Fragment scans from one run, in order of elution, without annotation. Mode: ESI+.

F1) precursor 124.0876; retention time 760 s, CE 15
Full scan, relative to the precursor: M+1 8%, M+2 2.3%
strong (>30%): 124.0860 116.8352 110.9234

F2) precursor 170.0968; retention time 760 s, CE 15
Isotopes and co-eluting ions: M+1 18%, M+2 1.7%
strong (>30%): 170.0954 159.1029 132.0677
medium (5-30%): 141.0295 131.0756 128.0593 168.0655 144.0813 145.0851 106.0671 146.1009 168.1454 145.0645 153.0726 158.0974 152.0654

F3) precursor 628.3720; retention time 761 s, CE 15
strong (>30%): 600.6777 601.3450 595.3466 602.3179
medium (5-30%): 453.2148 586.3160 606.3553 463.8681 591.6927 601.8732 596.0154 163.0015 106.9511 571.5224 595.6719 534.9061 461.0130 466.0290 190.9938 601.3290 488.2206 551.2016 270.8517 339.0992 122.9245 487.2068 558.0905 591.8007

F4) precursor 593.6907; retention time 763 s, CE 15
strong (>30%): 566.3141 227.1616 258.1096 566.6652 506.4297 184.8821 330.2198 565.2978 508.3321 452.2801
medium (5-30%): 296.1640 403.1125 525.0339 550.8258 574.8207 273.1362 280.2976 448.3012 331.1817 511.2196 114.8935 467.0503 258.2724 188.9357 105.0726 132.9953 178.9398 216.8383

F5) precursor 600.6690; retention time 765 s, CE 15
strong (>30%): 600.6644 582.4592 329.8472 566.9327 575.1507 537.4300 556.0837 460.9980 529.7932 565.9067 479.2414 258.8975 367.7964 260.9180 409.2096 453.6848 523.9450 218.9889 409.0395 576.6509 258.8180 395.3043 364.9194 407.4400 436.2916 274.0730 464.3791 476.4944

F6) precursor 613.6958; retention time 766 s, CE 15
strong (>30%): 581.3576 581.0047 590.7241 580.6900 581.3465 233.0927 139.9128 223.0902 122.9246 463.0913 217.8405 414.1606 268.1147 166.0834
medium (5-30%): 386.2844 573.3451 579.6599 374.7027 301.1325 357.0749 397.2195 518.5143 255.0198 418.0320 456.0757 523.6278 581.1729 357.0505

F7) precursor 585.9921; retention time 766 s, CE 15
strong (>30%): 338.3589 585.9966 316.8007 231.1282 253.0767 198.7671 537.4244 450.7614 135.9924 253.1562 107.1219 305.1583 330.2351 374.1732 441.2372 133.0660 112.8979 178.9721 507.7703 357.1426 543.6619

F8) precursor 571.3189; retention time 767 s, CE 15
strong (>30%): 283.2664 553.2540 228.2062 435.0078
medium (5-30%): 106.9505 227.1986 284.2713 257.1369 539.0220 451.8528 526.5972 516.1284 242.9274 302.1461 403.2792 525.3582 166.0882 238.9478 271.9829 430.3956 103.0542 123.1148 132.9866 162.9029 303.1383 433.2815 555.2880 373.1431

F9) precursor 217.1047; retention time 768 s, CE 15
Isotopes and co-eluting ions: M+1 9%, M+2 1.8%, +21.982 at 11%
strong (>30%): 205.7929 121.9633 191.1460 202.8274 143.0678 188.7893 136.0765 191.9134 183.8050 198.0898 111.0478 175.1248 201.0692 176.8121 182.0060 186.1074 174.1255 180.0633 170.1885 158.0206 137.1210 164.1701 161.1051 168.1588 128.0656 143.9816 161.1728 207.7678

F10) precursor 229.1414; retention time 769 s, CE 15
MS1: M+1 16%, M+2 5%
strong (>30%): 189.1138 152.0461 148.0885 135.0919 149.0740 160.1093 219.2694 129.0691 143.0591 163.1215 142.0789 162.1015 213.1134 172.0883 118.0284 149.0872 171.1035

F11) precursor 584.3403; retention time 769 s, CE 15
strong (>30%): 551.3093 113.0335 205.9779 273.1350 573.3132 417.9935 300.7439 121.0645 225.1257 383.3041 176.8748 363.1385 358.1534 515.2696 339.1151 418.2275 282.2705 212.8911 319.1814 390.2076
medium (5-30%): 509.4038 252.8258 547.1812 321.9717 384.1406 231.0962 482.3086 517.5941

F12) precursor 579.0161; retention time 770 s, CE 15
strong (>30%): 315.1884 299.0859 203.0543 551.3080 464.2614 553.3349 560.3053 262.2559 545.4495 476.9318 315.1767 571.9288 224.2624 199.0969 283.2571 556.5204 271.1476 182.9496 250.8661 514.7391 577.3645
medium (5-30%): 135.0015 237.0314 474.8455 551.3267 506.7476 106.9489 247.2097

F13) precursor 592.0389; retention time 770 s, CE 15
strong (>30%): 566.3285 571.2982 539.2896
medium (5-30%): 535.2581 503.8312 247.2108 487.2310 426.3997 551.2952 282.2785 570.9550 363.0194 581.5010 255.0582 288.1425 291.2297 128.9574 245.1020 405.2112 255.9770 318.8650 357.8967 390.1989 565.9842 112.8979 270.8877 407.1993 531.0591

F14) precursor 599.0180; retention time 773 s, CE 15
strong (>30%): 571.6918 382.0424 239.7305 106.9509 258.8997 531.6514 571.2874 582.8513 566.3326 151.0840 316.7305 344.1672 261.0783 424.2543 340.9680 328.6742 575.3820 561.4757 571.1898 559.3091 566.1088 188.1840 552.2727 294.8498 391.1968 211.9303 365.1010 586.6423

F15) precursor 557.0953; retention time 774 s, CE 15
strong (>30%): 552.5005 331.2062 439.1216 344.3632 356.0807 442.0897 219.0438 462.3137 289.0590 348.7606 447.3453 396.1138 477.5732 411.1333 446.4630 519.3605 158.9638 488.2841 503.4959 211.0004 468.5422 544.3834 461.3486 495.2473 262.8415 456.3184 184.0748 202.8611

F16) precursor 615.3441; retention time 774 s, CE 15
strong (>30%): 192.9086 283.2630 588.0097 591.6432 357.1427 615.3447 106.9504 590.7917 464.1313 487.6631 541.8015 587.4638 185.0782 108.9140 139.9171 463.9224 242.9258 285.2745 497.1451 527.2576 481.4497 502.6577 326.8883 538.2816 174.9398 349.2346 435.2660 612.3018

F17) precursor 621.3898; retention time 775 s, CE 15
strong (>30%): 595.6845 595.3447 548.3433 600.9666 388.1342 485.1278 395.6673 215.0672 237.0651 401.9321 591.6567 165.0935 465.9158 225.1260 525.6599 133.9882 587.3323 364.2969 493.8769 192.2386 139.9146 604.6415 289.3419 587.2795 287.1451 584.8456 231.1614 419.1577

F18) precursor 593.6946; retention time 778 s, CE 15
strong (>30%): 571.6277 407.1961 499.1965 177.1156 531.9216 567.3106 175.0352 551.5442 346.8090 451.2396 390.1039 570.2922 488.8496 485.2740 566.3321 376.2650 391.0927 491.5726 367.0431 451.2209 554.9265 436.9912 453.3367 504.0149 147.0820 248.2078 290.8684 411.7727

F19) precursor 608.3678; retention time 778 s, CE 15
strong (>30%): 355.0654 355.0751 266.9991 581.0027 283.2647 102.0688 581.6633 538.2988 356.0660 533.3208 384.9502 400.9898 266.9913 235.1324 508.2769 364.0331 495.2522 507.9462
medium (5-30%): 281.7237 365.8083 580.9945 147.0660 185.8638 507.2593 514.9025 281.0473 203.0239 548.7107

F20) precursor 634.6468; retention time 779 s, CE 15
strong (>30%): 610.3551 624.2880 311.2085 583.3142 634.6455 610.6896 137.0628 610.0208 271.1503 135.0066 602.0004 515.7831 451.2269 614.6437 611.0234 597.3586 354.6645 434.6590 562.3920 527.8568 611.3487 150.1338 595.8586 290.2430 584.2136 248.2182 516.6847 196.9810

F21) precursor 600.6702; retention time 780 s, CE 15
strong (>30%): 600.6686 407.7816 325.1717 242.9817
medium (5-30%): 231.0084 102.9379 580.3542 285.1233 509.1932 484.9144 513.3415 556.9509 252.0229 568.8195 555.9939 440.7309 520.2675 388.9910 455.4655 205.1103 435.2874 584.4280 458.1678 525.3361 122.9244 384.7059 193.9834 194.1545

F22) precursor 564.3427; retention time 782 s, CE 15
strong (>30%): 166.0894 536.6397 407.2033 537.3180 466.7714 226.9503 547.3734 531.8077 462.0302 497.9449 249.0733 539.2831 537.9671 107.9650 133.0873 497.3015 523.2736 536.9639 135.0052
medium (5-30%): 537.3066 452.9480 224.0268 239.2115 247.2105 341.1768 408.2070 521.1125 560.7990

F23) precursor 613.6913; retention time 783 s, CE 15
strong (>30%): 581.0059 419.2204 580.6683 586.6621 587.1479 586.3333 236.9659 350.2899 586.3203 187.0042 256.8170 447.7635 586.8140 587.9415 590.9583 297.2834 288.1513 216.8398 573.8588
medium (5-30%): 163.1089 218.8367 358.0584 284.9319 425.3632 100.9193 112.8960 507.2723 543.1089

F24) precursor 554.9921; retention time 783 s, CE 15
strong (>30%): 507.2898 427.2229 522.2988 219.9357 548.3884 162.9981 436.0496 395.0011 452.2388 355.1530 376.2089 371.7939
medium (5-30%): 283.3422 421.2363 526.2964 373.1216 553.3098 226.9510 124.9203 232.8894 339.1755 360.7930 432.7723 352.1529 200.8702 514.7426

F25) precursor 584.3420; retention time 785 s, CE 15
strong (>30%): 556.9738 551.6464 556.6436 341.1765 103.8516 369.1515 554.6022 534.1102 343.7723 240.9589 295.8611 551.9218 166.8775 552.6646 101.9991 310.9445 343.6660 391.9423 317.8330 499.3843 213.9552 400.6898 517.7081 551.3195 133.0850 301.9395 344.8438 401.6771

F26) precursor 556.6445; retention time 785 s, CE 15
strong (>30%): 129.0729
medium (5-30%): 417.1277 516.2557 522.6456 287.1420 477.4491 546.0794 122.1034 537.2363 422.4077 471.2421 226.9508 139.1667 429.1376 105.0689 285.1298 418.2252 122.9268 218.9139 230.7728 517.2960 256.9814 347.3607 456.0617 508.4263 149.0981 476.6933 192.1069

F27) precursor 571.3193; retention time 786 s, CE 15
strong (>30%): 442.2414 545.9716 532.5935 489.3180 121.0679 530.8144 345.2397 493.2600 301.1664 352.9608 432.7338 558.2791 506.7581 176.8949 277.9083 185.0740 518.6285 112.8955 284.7346 174.9423 289.2563 419.1235 453.2733 552.2281 449.7409 475.9688 216.9224 363.2298

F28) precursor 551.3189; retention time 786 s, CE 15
strong (>30%): 551.3253
medium (5-30%): 417.1562 527.9692 527.6169 298.3550 534.0728 515.2842 507.3038
weak (<5%): 226.0496 303.1375 519.0172 393.2381 413.8039 416.7003 224.0660 493.7601 119.0479 499.6110 281.0587 355.0707 467.2092 315.1689 363.1715 474.0223 509.3978 106.9505 217.8297 281.0048

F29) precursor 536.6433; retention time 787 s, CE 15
strong (>30%): 536.6417 536.6507
medium (5-30%): 511.9667 513.1274 507.8009 491.0559 139.0727 148.0707 457.3495 281.0550 328.9657 218.0775 282.0560 389.0848 287.1442 474.8590 404.1134 173.1320 200.8647 473.1146 411.3951 420.3306 332.0132 436.3873 510.4901 148.9619 282.0463 282.2749

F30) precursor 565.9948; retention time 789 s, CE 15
strong (>30%): 565.9969 158.9639 541.6169
medium (5-30%): 542.9713 537.3159 553.6639 558.8859 541.9731 229.8591 500.1725 507.3891 528.6127 139.9162 380.0876 536.6317 234.1631 449.2399 253.8767 111.0442 411.0316 513.2441 284.1129 422.8394 495.1745 371.1648 556.0143 527.4448 254.0783

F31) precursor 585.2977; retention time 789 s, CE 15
strong (>30%): 585.2960
medium (5-30%): 538.9915 112.8966 556.3806 553.3643 541.6129 242.9272 552.9218 483.0268 493.1388 497.8874 543.5815 546.8017 557.3047 507.2197 537.7875 549.5726 387.0433 519.1813 186.8838 209.1234 248.2062 434.4098 523.3154 536.2246 560.2999 561.9720 173.8752

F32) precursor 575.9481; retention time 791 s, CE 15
strong (>30%): 551.3198 551.6602 556.2841 552.3215 551.6388
medium (5-30%): 529.8181 544.2488 547.9671 551.9831 536.7628 556.6227 551.8400 529.2996 460.4078 277.2158 435.2207 371.1698 403.2280 133.0861 243.1203 328.1922 556.6062 112.8956 122.9274 543.2721 555.9423 317.0299 437.2368

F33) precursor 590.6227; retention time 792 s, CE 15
strong (>30%): 570.6207 566.3362 565.9854 558.2706 419.2355 184.8907
medium (5-30%): 590.6208 169.0507 259.9144 371.0266 551.8329 577.4962 133.0874 550.8117 567.5178 522.9727 546.5831 524.2830 566.6652 567.3335 541.2821 174.9397 377.2194 551.8180 150.9342 541.2669 132.0203 503.8002

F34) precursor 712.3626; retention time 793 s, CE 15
strong (>30%): 712.3647
weak (<5%): 662.3928 534.2580 663.4040 496.1558 662.9075 689.3492 514.5167 669.3184 699.0367 662.8840 188.0412 206.7822 507.1756 595.0427 628.3408 683.8824 705.4557 446.6656 613.5525 633.6567 362.7964 652.7418 654.0666 676.8368 703.6867 106.9510 233.2950

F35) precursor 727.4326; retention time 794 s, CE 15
strong (>30%): 727.4319
medium (5-30%): 680.9344
weak (<5%): 678.3669 691.3800 678.8669 666.9343 681.4200 681.9361 200.8634 419.8074 705.2562 586.3293 681.4321 535.3024 268.7015 471.2519 552.1818 674.3296 666.3298 537.7930 677.3564 691.8474 657.8565 647.1243 684.8738 691.3989 554.1404 596.2511

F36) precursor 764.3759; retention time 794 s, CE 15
strong (>30%): 764.3743
medium (5-30%): 727.4291 683.4285 727.9248 724.9659 714.9050 734.8571 725.4515
weak (<5%): 175.1149 734.8824 721.3646 734.3847 639.4124 727.9415 174.9378 247.2084 727.9826 270.9733 674.3506 762.7073 139.9176 715.4190 645.2510 713.9046 661.5165 723.4041 723.4934 725.9365

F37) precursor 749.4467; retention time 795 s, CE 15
strong (>30%): 749.4477
medium (5-30%): 122.9227 700.3757 702.9260 174.9365 258.8979 699.8896
weak (<5%): 727.3815 703.9373 394.8737 706.8881 586.6718 106.9531 551.8001 703.4460 362.9272 242.9280 363.1804 702.9424 275.8896 158.9663 720.3481 158.9621 537.2831 673.3419 715.3269 719.0906 706.3112

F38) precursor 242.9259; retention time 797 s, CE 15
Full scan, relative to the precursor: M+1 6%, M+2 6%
strong (>30%): 197.8208 162.0752 109.0863 209.9918 214.1268 126.8418 118.8852 209.0048 120.0568 123.0772 117.0014 159.0628 229.1455 100.1284 149.1566 170.0963 197.8359 130.0808 101.1114 176.0921 203.1293 231.1185 167.0738 128.9400 125.1429 160.9876 190.0857 158.9377

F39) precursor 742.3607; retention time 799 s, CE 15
strong (>30%): 742.3631
medium (5-30%): 705.4290 158.9683 705.4106 122.9256 621.4018 676.8322 612.9054 705.9158 718.8391 703.4386 616.3529 693.3992 114.8915 717.4210 250.8884 476.9960 691.8798 712.3558 737.3904 379.9368 439.3202 441.3189 268.8519 370.8715 377.9886 566.9464 655.4077

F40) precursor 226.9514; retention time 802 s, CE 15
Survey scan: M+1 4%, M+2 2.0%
strong (>30%): 189.1133 148.0876 107.0615 124.0874 155.0919 172.0856 104.8481 145.0750 163.0929 213.1110 144.0666 156.0798 157.0640 133.1630 200.1020 157.9848 139.1555 108.0672 114.1483 125.1194 194.9220
medium (5-30%): 122.8604 213.2409 145.8491 106.1454 110.8424 132.0669 103.0536

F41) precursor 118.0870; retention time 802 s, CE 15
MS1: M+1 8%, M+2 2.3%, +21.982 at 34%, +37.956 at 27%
strong (>30%): 118.0872
medium (5-30%): 104.0577

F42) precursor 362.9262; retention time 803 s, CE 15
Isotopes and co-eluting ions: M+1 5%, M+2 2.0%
strong (>30%): 170.9279 164.8823 192.8756 162.9367 264.8570 264.8641 190.8934 136.9881 220.8738 238.9669 157.8008 141.8899 189.8531 116.9335 316.7927 206.8329 145.9441 191.8653 262.8663 212.8485 282.7960 208.8722 235.8536 213.8722 215.9238 221.0184 228.8493 166.8954

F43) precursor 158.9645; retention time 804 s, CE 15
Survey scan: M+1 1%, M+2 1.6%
strong (>30%): 117.9622 100.9570 124.9559

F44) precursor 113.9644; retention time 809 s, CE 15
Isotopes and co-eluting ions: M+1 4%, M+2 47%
strong (>30%): 110.1496 111.5111 109.2153 105.3388 106.6054

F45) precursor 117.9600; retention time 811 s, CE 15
strong (>30%): 115.7147

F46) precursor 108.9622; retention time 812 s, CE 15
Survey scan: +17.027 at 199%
strong (>30%): 100.9588

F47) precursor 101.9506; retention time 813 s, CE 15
strong (>30%): 100.4654 102.4410

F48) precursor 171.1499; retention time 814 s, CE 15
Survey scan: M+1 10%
strong (>30%): 133.0655 114.0341 130.9604 133.9307 105.9459 132.1668 131.9314 133.9232 130.1637 151.9400 164.0789

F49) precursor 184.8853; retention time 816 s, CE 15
strong (>30%): 102.9585 133.0419
medium (5-30%): 169.0868 102.9316

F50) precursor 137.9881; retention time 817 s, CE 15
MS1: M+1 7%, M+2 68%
strong (>30%): 116.9713 111.0516 121.9148 128.8705 136.1581 119.0809 102.9471 133.0760

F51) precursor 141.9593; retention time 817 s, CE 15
strong (>30%): 122.7670 109.9336

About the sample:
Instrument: Waters SYNAPT G2-S
